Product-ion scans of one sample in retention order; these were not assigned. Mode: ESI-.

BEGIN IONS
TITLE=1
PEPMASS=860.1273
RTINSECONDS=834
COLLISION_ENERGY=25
78.9582 11
168.0430 32
799.6735 100
800.6774 42
END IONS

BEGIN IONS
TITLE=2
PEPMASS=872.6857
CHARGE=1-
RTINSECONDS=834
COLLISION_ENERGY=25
78.9580 35
89.0235 76
101.0235 50
113.0238 27
119.0346 45
152.9953 57
279.2339 26
281.2497 53
367.3600 96
503.3564 60
646.6145 60
785.6094 58
812.6593 35
826.6824 100
END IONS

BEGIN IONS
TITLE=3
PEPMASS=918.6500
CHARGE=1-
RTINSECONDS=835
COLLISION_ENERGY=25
102.9560 100
145.9705 8
471.8017 8
760.2213 8
800.6859 17
909.2894 8
END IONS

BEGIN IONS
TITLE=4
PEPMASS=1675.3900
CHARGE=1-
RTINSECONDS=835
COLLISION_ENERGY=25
78.9582 10
168.0429 13
799.6732 100
800.6766 95
801.6797 3
859.6978 2
860.6974 2
END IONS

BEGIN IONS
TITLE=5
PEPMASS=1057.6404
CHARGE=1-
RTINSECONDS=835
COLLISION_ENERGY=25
146.9610 10
174.9559 100
242.9441 12
255.2306 2
281.2487 4
319.9983 2
END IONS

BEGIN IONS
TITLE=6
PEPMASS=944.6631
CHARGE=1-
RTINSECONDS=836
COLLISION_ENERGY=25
78.9582 18
129.0548 16
129.9753 86
223.9776 19
267.9683 79
297.3486 14
322.9238 12
399.7870 13
500.3443 15
660.3628 22
799.6860 16
800.6767 100
END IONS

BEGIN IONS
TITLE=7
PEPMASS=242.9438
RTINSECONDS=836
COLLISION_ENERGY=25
146.9607 26
174.9559 100
END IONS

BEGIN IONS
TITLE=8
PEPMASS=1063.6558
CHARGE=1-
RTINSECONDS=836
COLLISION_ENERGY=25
112.9849 100
180.9729 10
248.9610 7
253.1367 2
799.6752 2
END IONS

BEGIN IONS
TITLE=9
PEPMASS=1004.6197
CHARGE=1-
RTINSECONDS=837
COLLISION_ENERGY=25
77.9091 8
78.9582 10
85.0597 8
223.9784 10
244.7392 8
267.9686 100
406.8583 9
475.2646 9
637.1412 9
660.3622 22
898.5984 11
927.7299 9
END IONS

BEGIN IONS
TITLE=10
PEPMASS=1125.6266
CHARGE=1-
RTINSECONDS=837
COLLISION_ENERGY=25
112.1485 4
146.9608 8
174.9559 100
242.9444 40
311.1678 5
374.8549 4
END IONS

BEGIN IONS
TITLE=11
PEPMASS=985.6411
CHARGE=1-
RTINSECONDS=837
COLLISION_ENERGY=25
102.9559 100
112.9847 14
115.1411 7
153.0851 7
170.9447 7
301.9488 14
693.7637 8
799.6783 28
END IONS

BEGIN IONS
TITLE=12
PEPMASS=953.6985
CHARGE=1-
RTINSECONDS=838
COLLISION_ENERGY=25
101.0688 6
112.9848 100
170.1147 7
253.2180 11
254.2207 8
281.2504 13
316.2892 6
352.4058 6
396.8454 6
433.2363 7
466.7021 6
690.0416 7
873.6443 7
END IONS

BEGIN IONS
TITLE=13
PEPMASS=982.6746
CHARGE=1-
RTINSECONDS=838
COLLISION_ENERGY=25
87.9087 9
112.9847 100
301.9023 22
419.9987 10
426.8077 9
END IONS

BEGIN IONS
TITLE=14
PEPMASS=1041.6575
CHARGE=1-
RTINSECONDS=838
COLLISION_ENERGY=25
115.9195 20
130.9833 24
143.1376 11
158.9777 100
226.9660 21
311.9076 11
END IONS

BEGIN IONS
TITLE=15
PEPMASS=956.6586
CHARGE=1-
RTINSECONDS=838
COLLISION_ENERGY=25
112.9850 100
148.9591 10
160.1312 9
394.4345 12
431.3774 12
809.1721 11
886.0323 12
END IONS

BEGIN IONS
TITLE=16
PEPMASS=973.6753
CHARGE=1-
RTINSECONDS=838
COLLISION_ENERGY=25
89.0238 23
101.0236 20
113.0235 10
115.9199 41
119.0345 8
130.9833 20
158.9773 100
179.0557 11
301.9013 11
303.2355 7
319.2416 6
649.6363 7
763.5750 6
811.6966 6
END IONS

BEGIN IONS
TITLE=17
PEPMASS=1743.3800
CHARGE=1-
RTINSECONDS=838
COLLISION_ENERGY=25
111.3315 2
112.9849 100
159.8432 2
168.0419 3
170.4144 3
301.9470 6
400.6566 2
799.6744 25
800.6773 21
1221.6580 3
1415.2550 3
END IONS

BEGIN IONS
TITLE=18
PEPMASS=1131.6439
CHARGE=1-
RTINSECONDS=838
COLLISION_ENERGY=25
112.9849 100
180.9730 25
248.9612 33
271.9840 5
817.2689 5
END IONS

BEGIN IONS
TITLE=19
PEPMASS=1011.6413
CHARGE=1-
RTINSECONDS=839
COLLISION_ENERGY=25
112.9849 100
252.1139 10
349.8616 13
424.1242 11
799.6782 22
END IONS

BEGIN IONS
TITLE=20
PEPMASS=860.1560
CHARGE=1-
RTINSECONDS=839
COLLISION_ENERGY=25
78.9582 13
168.0429 36
799.6733 100
800.6765 58
END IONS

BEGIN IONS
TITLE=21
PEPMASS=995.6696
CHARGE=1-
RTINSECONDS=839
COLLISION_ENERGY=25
112.9849 100
180.9732 10
799.6731 11
END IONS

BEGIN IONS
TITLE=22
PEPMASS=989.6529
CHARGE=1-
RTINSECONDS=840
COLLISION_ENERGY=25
118.9653 4
146.9608 25
174.9559 100
END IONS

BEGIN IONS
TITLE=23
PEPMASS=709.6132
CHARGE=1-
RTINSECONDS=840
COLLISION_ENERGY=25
168.6040 84
217.1570 96
699.4420 100
END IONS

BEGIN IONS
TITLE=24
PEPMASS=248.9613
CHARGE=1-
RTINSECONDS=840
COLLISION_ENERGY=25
112.9849 100
180.9125 4
END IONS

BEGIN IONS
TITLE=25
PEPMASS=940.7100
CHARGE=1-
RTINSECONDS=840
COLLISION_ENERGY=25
112.9851 31
224.0676 7
236.1062 10
279.2339 100
281.2494 54
293.1770 10
307.2670 7
309.2816 7
377.3306 6
391.3611 17
393.3753 29
473.3222 6
751.3254 6
880.6822 50
END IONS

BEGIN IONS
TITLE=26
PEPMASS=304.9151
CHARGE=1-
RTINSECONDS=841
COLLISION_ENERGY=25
146.9607 17
174.9560 100
304.9160 2
END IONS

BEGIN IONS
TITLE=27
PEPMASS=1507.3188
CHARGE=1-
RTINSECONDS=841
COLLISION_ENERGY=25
80.9880 6
85.1436 6
141.2119 6
192.3239 6
351.7127 6
525.1979 6
799.6755 100
902.5256 7
939.4176 6
1059.0767 7
1123.7573 8
END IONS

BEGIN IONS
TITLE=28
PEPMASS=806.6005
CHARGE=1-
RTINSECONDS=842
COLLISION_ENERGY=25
86.0824 3
100.9329 17
115.9200 100
158.9752 83
255.2344 7
256.2368 3
281.2498 8
282.2546 9
283.2587 3
303.2330 6
704.8251 4
746.5671 5
END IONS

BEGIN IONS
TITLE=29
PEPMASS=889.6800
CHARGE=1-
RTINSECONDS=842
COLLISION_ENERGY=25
88.9020 11
91.9614 13
198.1268 12
231.2941 11
253.2177 100
254.2215 51
281.2503 39
282.2542 21
365.3431 13
366.3479 14
367.3571 21
368.3648 16
785.5123 15
829.6561 82
END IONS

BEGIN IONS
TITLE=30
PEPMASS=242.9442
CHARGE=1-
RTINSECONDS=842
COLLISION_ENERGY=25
146.9608 26
174.9559 100
END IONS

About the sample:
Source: Homo sapiens
MS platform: ABI Sciex 6600 TripleTOF
Strain: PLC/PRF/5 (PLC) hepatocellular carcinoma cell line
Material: Cultured cells
Genotype: wild type
Sample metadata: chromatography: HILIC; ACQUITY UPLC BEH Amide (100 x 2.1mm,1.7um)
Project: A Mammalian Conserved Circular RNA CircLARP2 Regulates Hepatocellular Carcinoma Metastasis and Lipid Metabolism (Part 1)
